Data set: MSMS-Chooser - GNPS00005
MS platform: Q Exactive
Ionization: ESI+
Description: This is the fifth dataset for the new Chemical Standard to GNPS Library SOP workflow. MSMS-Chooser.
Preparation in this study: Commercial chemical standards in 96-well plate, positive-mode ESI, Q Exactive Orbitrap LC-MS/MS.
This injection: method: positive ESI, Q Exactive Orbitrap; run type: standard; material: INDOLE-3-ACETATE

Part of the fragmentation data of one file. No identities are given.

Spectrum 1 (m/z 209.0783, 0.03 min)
84.9604; 4
86.0972; 3
107.0862; 4
118.8418; 2
121.0628; 4
125.0965; 4
126.1280; 3
135.0807; 3
149.0597; 4
149.0965; 3
153.0913; 4
191.0685; 3
193.1234; 4
209.0788; 100

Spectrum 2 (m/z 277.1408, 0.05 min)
75.0017; 4
78.0811; 3
84.9602; 6
131.0688; 6
205.7555; 4
219.0992; 6
235.1693; 7
262.9291; 8
268.0502; 5
277.1412; 100

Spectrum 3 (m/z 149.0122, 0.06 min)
56.9656; 3
65.0394; 5
84.9604; 100
91.0549; 1
93.0340; 2
93.0704; 4
102.9708; 16
105.0704; 3
105.9635; 4
107.0861; 4
111.0444; 2
120.9812; 5
121.0288; 23
121.1014; 3

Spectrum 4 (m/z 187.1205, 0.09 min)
56.0795; 6
56.9657; 26
70.0660; 7
84.9604; 46
102.9709; 8
131.0733; 26
134.0325; 5
173.0061; 8
173.0129; 10
175.0016; 100
176.9811; 20
187.1209; 45

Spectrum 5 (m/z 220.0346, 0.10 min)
84.9604; 12
90.9772; 13
95.0497; 6
142.0041; 4
158.8202; 5
205.0126; 8
220.0349; 100

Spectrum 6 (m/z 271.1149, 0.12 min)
51.0180; 17
76.0652; 20
84.9603; 44
101.9536; 22
123.0420; 54
125.0216; 30
130.8943; 23
186.2217; 30
197.0787; 86
271.1156; 100

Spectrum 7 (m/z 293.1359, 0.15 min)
62.0026; 4
92.8709; 4
96.8921; 4
108.0813; 4
120.0810; 6
125.9696; 4
173.1860; 4
177.9881; 4
235.0950; 7
272.9448; 5
293.1362; 100

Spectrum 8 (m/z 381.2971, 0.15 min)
63.0906; 6
64.9898; 6
71.0823; 6
82.9650; 6
116.9278; 7
129.9435; 6
336.2084; 8
376.6743; 7
381.2980; 100

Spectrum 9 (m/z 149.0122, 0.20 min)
56.9656; 2
62.9825; 3
65.0394; 4
84.9604; 100
93.0342; 3
93.0705; 3
102.9708; 20
105.0341; 2
105.9635; 5
107.0859; 2
111.0447; 2
120.9812; 8
121.0288; 17
121.1016; 3

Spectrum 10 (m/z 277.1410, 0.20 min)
53.0088; 2
53.0275; 2
61.9987; 3
67.0277; 3
70.0051; 3
91.9097; 3
203.1039; 4
219.1006; 4
235.1697; 4
252.9442; 5
262.9291; 17
265.9523; 4
277.1414; 100

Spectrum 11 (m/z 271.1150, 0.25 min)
60.9781; 13
62.0052; 14
84.9605; 24
123.0420; 46
127.0901; 19
186.1146; 18
195.9821; 19
197.0789; 73
224.9675; 19
260.9331; 29
264.7889; 19
271.1152; 100
